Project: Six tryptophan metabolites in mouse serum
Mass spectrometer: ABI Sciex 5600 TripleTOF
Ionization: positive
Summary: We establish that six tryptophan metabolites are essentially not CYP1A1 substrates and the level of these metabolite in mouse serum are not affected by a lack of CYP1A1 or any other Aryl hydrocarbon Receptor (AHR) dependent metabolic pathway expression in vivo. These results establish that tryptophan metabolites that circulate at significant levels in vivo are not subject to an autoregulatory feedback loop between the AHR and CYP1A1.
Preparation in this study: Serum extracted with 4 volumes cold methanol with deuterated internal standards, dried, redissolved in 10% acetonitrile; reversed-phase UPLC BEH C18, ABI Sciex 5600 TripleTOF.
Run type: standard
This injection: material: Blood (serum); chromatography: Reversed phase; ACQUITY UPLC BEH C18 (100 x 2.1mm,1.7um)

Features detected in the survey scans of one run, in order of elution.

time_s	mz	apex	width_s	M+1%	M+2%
1003	874.5322	2.1e3	14	-	-
1003	409.2497	1.8e3	14	-	-
1003	706.4589	1.6e3	19	-	-
1003	476.3116	1.5e3	33	-	-
1005	706.5395	5.4e3	43	-	-
1005	798.5878	4.0e3	24	-	-
1005	805.5700	3.6e3	17	-	-
1005	430.7500	2.6e3	93	58	-
1005	764.5337	2.1e3	10	-	-
1005	339.1609	1.4e3	12	-	-
1007	826.0474	4.9e3	19	-	-
1007	802.5983	2.7e3	26	-	-
1007	906.5676	2.4e3	76	-	-
1007	415.7771	1.5e3	24	-	-
1007	813.0353	1.5e3	17	-	-
1007	875.5065	1.4e3	33	-	-
1010	833.5890	2.8e4	204	-	-
1010	792.5856	1.1e4	185	70	-
1010	791.5770	4.6e3	10	-	-
1010	770.6022	4.1e3	55	-	-
1010	805.0528	3.9e3	43	-	-
1010	803.5562	2.2e3	26	-	-
1010	632.2816	1.4e3	19	-	-
1012	432.2510	4.4e3	102	-	-
1012	807.0758	3.3e3	21	-	-
1012	754.5388	2.8e3	19	-	-
1012	841.5778	2.5e3	19	-	-
1012	814.5652	2.4e3	31	-	-
1012	813.5955	2.2e3	24	-	-
1012	783.0699	1.6e3	24	-	-
1012	827.5671	1.5e3	12	-	-
1015	822.5736	7.1e3	10	43	63
1015	929.4724	2.4e3	7	-	-
1015	817.5751	1.7e3	12	-	-
1015	406.7481	1.6e3	14	-	-
1017	769.5932	7.5e3	95	-	-
1017	794.6033	5.3e3	24	-	-
1017	736.5785	4.3e3	59	-	-
1017	844.5863	3.0e3	14	-	-
1017	802.5816	2.9e3	17	-	-
1017	783.6389	1.7e3	24	-	-
1017	804.5889	1.5e3	38	-	-
1019	443.3344	6.5e3	19	35	-
1019	438.3794	4.7e3	21	-	-
1019	394.3529	4.5e3	17	-	-
1019	756.1466	3.8e3	10	-	-
1019	399.3076	3.5e3	19	42	-
1019	487.3635	2.5e3	14	-	-
1019	707.5450	2.3e3	43	-	-
1019	614.4889	2.0e3	12	-	-
1019	847.6122	1.7e3	14	-	-
1019	678.4685	1.7e3	29	-	-
1019	827.6020	1.5e3	19	-	-
1019	706.4696	1.4e3	29	-	-
1022	786.5921	3.0e4	190	-	-
1022	796.5860	6.7e3	195	-	-
1022	791.5562	4.3e3	14	-	-
1022	774.5501	3.9e3	10	-	-
1022	802.0443	3.4e3	36	-	-
1022	930.5632	1.7e3	17	-	-
1022	339.1655	1.6e3	19	-	-
1022	591.3875	1.4e3	29	-	-
1022	399.7652	1.4e3	33	-	-
1024	896.5389	4.2e3	33	-	-
1024	806.4575	2.9e3	14	-	-
1024	818.0556	2.9e3	14	-	-
1024	526.4280	2.4e3	21	-	-
1024	846.5995	1.7e3	24	-	-
1026	804.0166	4.7e3	26	-	-
1026	482.4068	3.8e3	26	-	-
1026	812.5384	3.3e3	38	-	-
1026	795.6151	3.0e3	7	-	-
1026	800.0401	2.5e3	24	-	-
1026	775.5860	2.2e3	17	-	-
1026	798.5310	2.1e3	21	-	-
1026	439.3851	1.8e3	19	-	-
1029	819.6040	5.7e3	17	-	-
1029	803.9916	5.1e3	26	-	-
1029	825.5578	3.9e3	14	-	-
1029	797.5918	3.5e3	90	-	-
1029	842.5751	2.1e3	33	-	-
1029	823.5923	1.4e3	21	-	-
1031	821.5889	6.6e3	81	-	-
1031	793.5620	4.7e3	14	78	-
1031	805.5564	3.7e3	33	-	-
1031	777.5425	2.9e3	17	-	-
1031	856.5808	2.1e3	43	-	-
1031	844.5221	1.8e3	19	-	-
1031	837.6175	1.6e3	14	-	-
1034	764.5284	3.2e3	17	-	-
1034	412.2747	1.9e3	36	-	-
1034	636.3938	1.7e3	29	-	-
1036	822.5847	7.4e3	43	-	-
1036	794.6036	4.4e3	10	-	-
1036	797.5847	4.2e3	48	-	-
1036	823.5403	3.4e3	12	-	-
1036	846.5278	3.1e3	12	-	-
1036	816.5760	2.4e3	14	-	-
1036	838.5368	2.4e3	21	-	-
1036	809.0418	2.1e3	19	-	-
